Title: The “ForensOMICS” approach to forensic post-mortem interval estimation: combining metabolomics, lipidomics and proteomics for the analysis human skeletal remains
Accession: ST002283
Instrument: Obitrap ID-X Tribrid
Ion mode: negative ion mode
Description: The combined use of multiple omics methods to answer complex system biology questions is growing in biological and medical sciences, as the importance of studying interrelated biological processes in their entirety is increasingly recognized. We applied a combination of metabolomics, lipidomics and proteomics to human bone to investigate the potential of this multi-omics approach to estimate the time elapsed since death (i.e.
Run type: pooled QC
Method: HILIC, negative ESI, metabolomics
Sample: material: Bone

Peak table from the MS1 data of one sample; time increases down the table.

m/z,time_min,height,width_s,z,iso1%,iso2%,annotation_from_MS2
544.311,1.47,2.7e5,7,1,40,12,
378.274,1.48,2.0e6,7,1,8,-,
445.258,1.52,4.6e6,2,1,27,4,
559.344,1.52,9.9e5,10,1,39,10,
412.121,1.52,7.0e5,3,1,21,4,
489.284,1.52,4.8e5,2,1,31,-,
517.298,1.52,4.7e5,9,1,34,-,
726.384,1.52,3.0e5,2,1,58,-,
377.084,1.62,5.3e5,4,1,14,33,
549.165,1.62,3.3e5,5,1,19,-,C19H33O18-
455.100,1.63,9.7e5,4,1,19,-,
476.960,1.63,3.7e5,3,-,-,-,
387.113,1.64,1.8e6,6,1,15,4,
417.126,1.64,7.0e5,4,1,19,-,
362.968,1.65,2.3e6,5,1,7,-,
583.355,1.65,6.3e5,3,1,30,-,
459.219,1.65,4.8e5,3,1,23,-,
356.167,1.65,3.4e5,3,1,25,-,
357.053,1.65,3.1e5,3,-,-,-,
387.173,1.65,2.8e5,3,-,-,-,
443.224,1.66,2.2e6,3,1,22,-,
441.209,1.66,8.0e5,4,1,24,-,
441.158,1.66,6.4e5,4,1,16,-,
394.974,1.66,5.7e5,5,-,-,-,
445.240,1.66,5.3e5,2,-,-,-,
457.204,1.66,4.2e5,4,1,16,-,
439.193,1.66,3.2e5,5,1,27,-,
385.132,1.66,2.9e5,3,-,-,-,
510.180,1.66,2.8e5,4,1,21,-,
355.074,1.66,2.7e5,3,-,-,-,
467.224,1.66,2.7e5,4,-,-,-,
407.167,1.67,6.5e5,4,1,19,-,
469.363,1.67,6.1e5,5,1,32,-,
399.148,1.67,3.0e5,4,-,-,-,
412.964,1.68,5.1e6,5,1,8,-,
368.975,1.68,1.9e6,5,1,9,-,
354.126,1.68,6.4e5,3,-,-,-,
427.142,1.68,3.0e5,4,-,-,-,
356.106,1.68,2.9e5,3,-,-,-,
418.971,1.69,3.5e5,4,-,-,-,
353.231,1.69,2.8e5,6,-,-,-,
489.265,1.69,2.8e5,4,-,-,-,
462.961,1.71,1.1e6,5,1,11,-,
511.409,1.72,7.7e5,5,1,33,-,
641.460,1.72,5.7e5,6,1,38,12,
355.228,1.72,5.7e5,6,1,21,-,
512.958,1.72,3.8e5,5,-,-,-,
666.057,1.73,4.0e6,5,1,47,13,
387.273,1.75,3.0e5,8,-,-,-,
371.278,1.76,4.4e5,11,1,32,-,
421.278,1.80,3.1e5,13,-,-,-,
452.921,1.81,9.0e5,7,1,9,-,
520.908,1.81,6.2e5,8,-,-,-,
588.895,1.81,4.6e5,7,1,16,-,
513.017,1.81,3.1e5,8,-,-,-,
468.895,1.82,5.1e5,7,-,-,-,
536.882,1.82,4.7e5,7,-,-,-,
379.154,1.83,1.0e6,6,1,23,5,
421.224,1.83,8.1e5,8,1,20,-,
353.198,1.83,2.7e5,8,1,33,51,
384.933,1.84,9.0e5,8,1,8,-,
400.907,1.84,4.1e5,7,-,-,-,
604.869,1.84,3.1e5,7,-,-,-,
447.141,1.84,2.9e5,6,-,-,-,
397.224,1.84,2.7e5,9,1,19,-,
447.196,1.85,4.3e5,8,1,28,-,
499.188,1.85,3.1e5,8,-,-,-,
373.043,1.86,9.0e5,8,1,34,16,
379.208,1.87,1.2e6,9,1,25,-,
431.201,1.87,7.4e5,9,1,24,-,
361.198,1.87,3.4e5,10,-,-,-,
379.187,1.87,2.8e5,9,-,-,-,
449.211,1.88,5.0e5,12,1,24,-,
433.216,1.88,4.1e5,13,1,26,-,
363.214,1.89,1.8e6,10,1,22,-,
393.170,1.92,8.8e5,9,1,21,-,
589.445,1.93,5.1e5,10,1,37,-,
613.442,1.93,2.7e5,7,-,-,-,
591.461,1.94,8.3e5,10,1,36,-,C36H63O6-
631.453,1.94,3.6e5,11,-,-,-,
615.458,1.94,3.5e5,9,1,42,-,
511.078,1.94,2.6e5,6,1,42,25,
367.214,1.95,2.9e5,5,-,-,-,
447.062,1.96,7.6e5,10,1,38,30,
371.064,1.96,6.4e5,6,1,27,19,
848.489,1.96,4.8e5,9,1,48,-,
411.240,1.97,2.6e5,6,1,22,-,
489.276,2.00,5.5e6,5,1,31,6,
381.224,2.00,1.9e6,13,1,20,-,
593.476,2.00,1.1e6,9,1,38,-,
485.281,2.00,8.6e5,6,1,37,6,
627.482,2.00,7.6e5,5,1,45,11,
617.474,2.00,5.4e5,8,1,48,-,
838.461,2.00,4.1e5,9,1,56,45,
645.510,2.00,3.1e5,8,1,45,-,
365.229,2.01,1.3e6,13,1,21,22,
611.486,2.01,1.3e6,7,1,47,-,
633.469,2.01,6.7e5,7,1,40,-,
407.185,2.01,4.7e5,6,1,30,-,
649.464,2.01,4.5e5,6,1,37,-,
365.216,2.01,3.7e5,6,1,24,-,
581.440,2.01,3.4e5,17,-,-,-,
430.315,2.01,2.7e5,7,-,-,-,
635.484,2.02,1.1e6,6,-,-,-,
639.463,2.02,3.8e5,5,1,47,-,
613.502,2.03,2.7e6,6,1,39,9,
595.492,2.03,2.1e6,8,1,39,-,
585.097,2.03,6.7e5,5,1,43,30,
521.081,2.03,4.7e5,7,-,-,-,
636.488,2.04,4.1e5,7,-,-,-,
597.508,2.05,3.1e6,9,1,41,-,
388.251,2.05,4.7e5,5,1,29,-,
605.480,2.05,4.3e5,8,1,42,-,
619.491,2.06,1.5e6,8,1,39,-,
615.009,2.06,8.0e5,6,1,15,-,
623.450,2.06,6.1e5,20,1,38,-,
381.245,2.06,3.4e5,7,1,32,-,
425.256,2.06,3.0e5,5,1,25,-,
400.284,2.06,2.9e5,6,1,37,-,
473.281,2.07,4.4e6,6,1,32,5,C28H42O4P-
828.521,2.07,1.7e6,6,1,51,13,
780.521,2.07,1.0e6,6,1,47,28,
818.492,2.09,1.0e6,6,1,49,39,
770.492,2.09,4.1e5,6,1,49,41,
689.492,2.10,1.2e6,7,1,43,11,
773.546,2.10,8.1e5,6,1,58,17,
637.480,2.10,5.3e5,7,1,37,-,
570.450,2.10,5.3e5,5,1,34,10,
426.299,2.10,4.0e5,5,1,33,-,
363.219,2.10,3.8e5,5,1,25,-,
821.490,2.10,2.9e5,6,1,41,-,
367.245,2.11,5.8e6,10,1,21,3,
607.455,2.11,1.6e6,20,-,-,-,C36H63O7-
435.232,2.11,1.1e6,10,1,24,4,
757.479,2.11,3.3e5,8,1,41,-,
599.523,2.12,1.8e7,6,1,41,9,C36H71O6-
621.505,2.12,5.4e6,6,1,37,8,C36H70NaO6-
383.219,2.12,7.0e5,10,-,-,-,
943.751,2.12,5.4e5,5,1,56,21,
357.216,2.12,3.2e5,6,-,-,-,
489.275,2.13,6.3e6,5,1,30,5,
484.308,2.13,5.2e5,8,1,35,-,
399.182,2.13,4.6e5,8,-,-,-,
794.536,2.14,3.1e6,6,1,44,12,C40H72N7O9-
631.531,2.14,1.8e6,9,1,45,13,
784.508,2.14,1.4e6,5,1,42,38,
608.459,2.14,6.3e5,20,-,-,-,
605.440,2.14,4.9e5,24,-,-,-,
598.394,2.14,2.9e5,11,1,44,13,
609.470,2.15,2.0e6,14,-,-,-,
625.465,2.15,8.5e5,13,-,-,-,
745.617,2.15,5.6e5,10,1,57,-,
481.351,2.15,4.8e5,5,-,-,-,C28H49O6-
366.299,2.15,4.7e5,6,1,25,-,
503.219,2.15,3.2e5,12,1,24,-,
703.570,2.15,3.1e5,9,1,55,-,
681.001,2.17,4.9e5,6,1,14,-,
659.115,2.18,7.9e5,5,1,57,41,
610.474,2.18,7.3e5,15,-,-,-,
373.043,2.18,6.7e5,8,1,31,16,
459.292,2.18,3.4e5,6,1,30,-,
392.315,2.18,3.4e5,6,1,31,-,
626.469,2.18,2.8e5,15,-,-,-,
583.117,2.19,3.6e5,5,1,48,29,
416.336,2.21,3.7e5,5,1,25,-,
414.320,2.22,3.4e5,6,-,-,-,
419.049,2.24,1.0e6,8,1,29,19,
564.328,2.24,4.4e5,6,1,33,-,LPC 18:2; C26H50NO7P [M+HCOO]-
394.294,2.24,3.1e5,5,1,23,-,
428.315,2.29,5.1e5,6,1,28,-,
497.346,2.33,3.1e5,6,1,29,-,C28H49O7-
507.119,2.35,4.9e5,5,1,42,27,
380.315,2.36,4.9e5,9,1,22,-,C23H42NO3-
394.331,2.38,9.8e5,9,1,27,4,C24H44NO3-
611.486,2.39,8.6e5,9,1,42,-,
669.456,2.39,7.1e5,6,1,40,12,C37H65O10-
447.062,2.39,5.4e5,7,1,36,25,
608.316,2.42,7.2e5,7,1,28,8,C26H52NNaO11P-
657.136,2.42,3.9e5,5,1,61,38,
676.303,2.42,2.9e5,7,1,33,-,
540.328,2.43,1.0e7,7,1,30,5,
733.134,2.43,6.3e5,7,1,64,55,
701.424,2.43,5.0e5,7,1,52,12,C40H61O10-
414.321,2.43,5.0e5,8,1,27,-,
695.471,2.43,4.4e5,8,1,45,-,
461.321,2.45,4.7e5,5,1,28,15,
428.336,2.45,3.5e5,5,1,29,-,
655.418,2.45,2.7e5,6,1,43,-,
566.344,2.46,3.6e6,6,1,31,6,LPC 18:1; C26H52NO7P [M+HCOO]-
580.456,2.46,4.9e5,9,1,30,-,
452.276,2.46,4.0e5,6,1,25,-,LPE 16:0; C21H44NO7P [M-H]-
437.101,2.47,1.8e6,5,1,30,6,
408.346,2.47,3.9e5,5,1,24,-,C25H46NO3-
635.505,2.48,1.4e6,5,1,48,17,
607.473,2.48,6.8e5,5,1,36,-,
749.591,2.48,4.9e5,5,1,60,18,
488.282,2.48,4.5e5,5,1,31,-,
707.545,2.48,3.2e5,5,1,47,17,
371.219,2.48,3.1e5,5,1,23,-,
353.141,2.51,9.0e5,5,1,25,-,
